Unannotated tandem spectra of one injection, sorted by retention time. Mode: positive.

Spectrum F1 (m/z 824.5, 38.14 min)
tall (over 50%) at m/z 756.5, 757.5.
medium (10 to 50%) at m/z 697.5, 184.1, 226.9, 147.0, 758.6, 725.6, 574.5, 759.6, 782.6, 362.9, 430.9.
short (up to 10%) at m/z 174.9.

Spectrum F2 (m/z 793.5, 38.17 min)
tall (over 50%) at m/z 725.6, 726.6, 666.5.
medium (10 to 50%) at m/z 184.1, 667.5, 542.5, 362.9, 756.5, 430.9, 168.1, 147.0, 727.6, 573.5, 366.1.

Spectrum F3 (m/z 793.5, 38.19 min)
tall (over 50%) at m/z 725.6, 184.1, 666.5.
medium (10 to 50%) at m/z 726.6, 667.5, 147.0, 542.5, 727.6, 756.5, 197.1, 227.0, 362.9.
short (up to 10%) at m/z 757.5, 165.0.

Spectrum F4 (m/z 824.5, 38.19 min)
tall (over 50%) at m/z 756.5.
medium (10 to 50%) at m/z 757.5, 184.1, 698.5, 697.5, 725.6, 759.6, 227.0, 726.6, 758.5, 147.0, 700.5, 667.5.
short (up to 10%) at m/z 430.9.

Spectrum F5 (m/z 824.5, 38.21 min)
tall (over 50%) at m/z 756.6, 757.5.
medium (10 to 50%) at m/z 184.1, 725.6, 697.5, 758.6, 726.6, 147.0, 698.5, 666.5, 573.5.
short (up to 10%) at m/z 634.9, 824.5, 430.9.

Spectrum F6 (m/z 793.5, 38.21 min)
tall (over 50%) at m/z 725.6.
medium (10 to 50%) at m/z 726.6, 666.5, 184.1, 147.0, 542.5, 727.6, 756.6, 227.0.
short (up to 10%) at m/z 148.0, 362.9, 430.9, 573.5, 728.6.

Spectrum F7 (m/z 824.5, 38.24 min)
tall (over 50%) at m/z 756.5.
medium (10 to 50%) at m/z 757.5, 184.1, 697.5, 725.6, 227.0, 147.0, 726.5, 758.6, 430.9, 573.5, 824.6.
short (up to 10%) at m/z 401.9, 147.1.

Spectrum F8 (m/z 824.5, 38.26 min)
tall (over 50%) at m/z 756.5, 757.6.
medium (10 to 50%) at m/z 184.1, 758.6, 725.6, 697.5, 185.1.
short (up to 10%) at m/z 698.5, 86.8, 420.9, 726.6, 147.0, 430.9, 93.0.

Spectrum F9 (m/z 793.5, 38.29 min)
tall (over 50%) at m/z 725.6, 184.1, 726.6.
medium (10 to 50%) at m/z 430.9, 666.5, 362.9, 667.5, 756.6, 226.9, 727.6, 756.5, 728.5, 185.1, 542.5.

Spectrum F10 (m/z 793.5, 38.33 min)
tall (over 50%) at m/z 725.6, 726.6, 666.5.
medium (10 to 50%) at m/z 184.1, 756.5, 727.6, 542.5, 147.0, 757.6, 756.6, 185.1, 667.5, 362.9, 283.3.

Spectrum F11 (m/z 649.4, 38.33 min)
tall (over 50%) at m/z 649.4.
medium (10 to 50%) at m/z 226.9, 147.0.
short (up to 10%) at m/z 242.9, 159.0, 266.0, 175.0, 197.1, 616.5, 264.9, 303.2, 569.3, 649.4, 184.1.

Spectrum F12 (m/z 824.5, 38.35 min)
tall (over 50%) at m/z 756.5.
medium (10 to 50%) at m/z 757.6, 726.6, 147.0, 184.1, 697.5, 725.6, 498.9.
short (up to 10%) at m/z 759.6, 573.5, 155.9, 573.7, 822.5, 419.9.

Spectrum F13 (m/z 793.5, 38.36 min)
tall (over 50%) at m/z 725.6.
medium (10 to 50%) at m/z 666.5, 726.6, 184.1, 727.6, 227.0, 147.0, 667.5, 756.5, 185.1, 757.5, 430.9, 362.9, 573.5.

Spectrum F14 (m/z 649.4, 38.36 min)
tall (over 50%) at m/z 649.4.
medium (10 to 50%) at m/z 226.9.
short (up to 10%) at m/z 294.9, 313.2, 174.9, 175.1, 226.7, 542.5, 299.2, 395.3, 647.9, 362.9, 242.9, 430.9.

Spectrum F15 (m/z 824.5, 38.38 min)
tall (over 50%) at m/z 756.5.
medium (10 to 50%) at m/z 757.5, 697.5, 782.6, 184.1, 147.0, 758.5, 226.9, 725.5, 726.6.
short (up to 10%) at m/z 362.9, 378.9, 347.0, 498.9.

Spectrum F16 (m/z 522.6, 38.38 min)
tall (over 50%) at m/z 522.6.
short (up to 10%) at m/z 522.2, 522.3, 177.1, 183.1, 520.6, 522.5, 298.4, 321.1, 513.4, 142.1, 121.0, 520.4, 184.9.

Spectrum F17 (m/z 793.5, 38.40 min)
tall (over 50%) at m/z 725.6.
medium (10 to 50%) at m/z 726.6, 666.5, 184.1, 430.9, 147.0, 727.6, 159.0, 756.5, 667.5, 697.5, 757.6.
short (up to 10%) at m/z 186.1, 164.0.

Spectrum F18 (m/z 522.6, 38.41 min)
tall (over 50%) at m/z 522.6.
short (up to 10%) at m/z 522.3, 309.1, 177.1, 522.3, 169.0, 271.3, 255.1, 259.1, 522.8, 178.1, 522.2.

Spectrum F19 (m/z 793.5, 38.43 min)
tall (over 50%) at m/z 725.6, 666.5.
medium (10 to 50%) at m/z 184.1, 667.5, 147.0, 726.6, 727.6, 430.9, 226.9, 362.9, 728.6, 756.5, 498.9, 757.6.

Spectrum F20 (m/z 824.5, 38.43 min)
tall (over 50%) at m/z 756.5, 757.6.
medium (10 to 50%) at m/z 184.1, 758.5, 725.6, 147.0, 697.5, 698.5, 226.9, 726.6, 699.5.
short (up to 10%) at m/z 824.5, 159.0, 430.9.

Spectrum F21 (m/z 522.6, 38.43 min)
tall (over 50%) at m/z 522.6.
short (up to 10%) at m/z 522.3, 298.4, 105.0, 178.1, 522.7, 177.1, 467.0, 509.9, 226.9, 270.3, 522.7, 316.2, 341.3.

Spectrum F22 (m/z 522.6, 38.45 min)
tall (over 50%) at m/z 522.6.
short (up to 10%) at m/z 522.3, 270.3, 177.1, 456.5, 86.6, 520.3, 522.5, 298.3, 406.6, 381.2, 495.0, 520.6, 239.2.

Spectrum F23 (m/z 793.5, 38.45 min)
tall (over 50%) at m/z 725.6, 726.6, 184.1.
medium (10 to 50%) at m/z 666.5, 667.5, 668.5, 756.6, 542.5, 757.6, 197.1, 227.0, 164.0, 727.6, 430.9.

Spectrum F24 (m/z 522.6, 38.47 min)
tall (over 50%) at m/z 522.6.
short (up to 10%) at m/z 522.3, 520.6, 268.3, 522.2, 339.3, 399.2, 259.1, 522.8, 299.4, 453.8, 121.1, 178.1, 228.1.

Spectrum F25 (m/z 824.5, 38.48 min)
tall (over 50%) at m/z 756.5.
medium (10 to 50%) at m/z 757.6, 184.1, 697.5, 758.5, 725.6, 726.6, 430.9, 226.9, 666.5.
short (up to 10%) at m/z 573.5, 698.5, 697.5, 540.9.

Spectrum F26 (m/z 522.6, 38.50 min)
tall (over 50%) at m/z 522.6.
short (up to 10%) at m/z 522.3, 155.1, 177.1, 403.9, 105.0, 184.9, 421.2, 491.8, 520.6, 522.9, 508.3, 520.5, 522.8.

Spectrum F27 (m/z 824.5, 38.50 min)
tall (over 50%) at m/z 756.5.
medium (10 to 50%) at m/z 757.6, 697.5, 184.1, 226.9, 147.0, 573.5, 725.5, 758.5, 698.5, 441.2.
short (up to 10%) at m/z 478.3, 666.5, 727.6.

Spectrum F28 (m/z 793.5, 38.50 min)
tall (over 50%) at m/z 725.6.
medium (10 to 50%) at m/z 726.6, 184.1, 666.5, 668.5, 727.6, 756.6.
short (up to 10%) at m/z 227.0, 147.0, 542.5, 667.5, 697.5, 698.5, 227.2.

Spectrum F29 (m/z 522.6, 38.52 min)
tall (over 50%) at m/z 522.6.
short (up to 10%) at m/z 522.3, 177.1, 270.3, 298.3, 522.8, 268.3, 127.0, 522.5, 171.1, 345.1, 493.2, 522.2, 296.3.

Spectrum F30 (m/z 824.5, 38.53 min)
tall (over 50%) at m/z 756.5, 757.6.
medium (10 to 50%) at m/z 147.0, 697.5, 184.1, 725.5, 573.5, 185.1, 574.5, 758.6, 478.3, 116.7.
short (up to 10%) at m/z 380.7, 698.5.

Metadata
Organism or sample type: Homo sapiens
Acquired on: maXis
Sample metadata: clinical group: non-CF healthy; method: maXis instrument, HPLC; material: sputum
Dataset: CF sputum HPLC CF v non-CF maxis
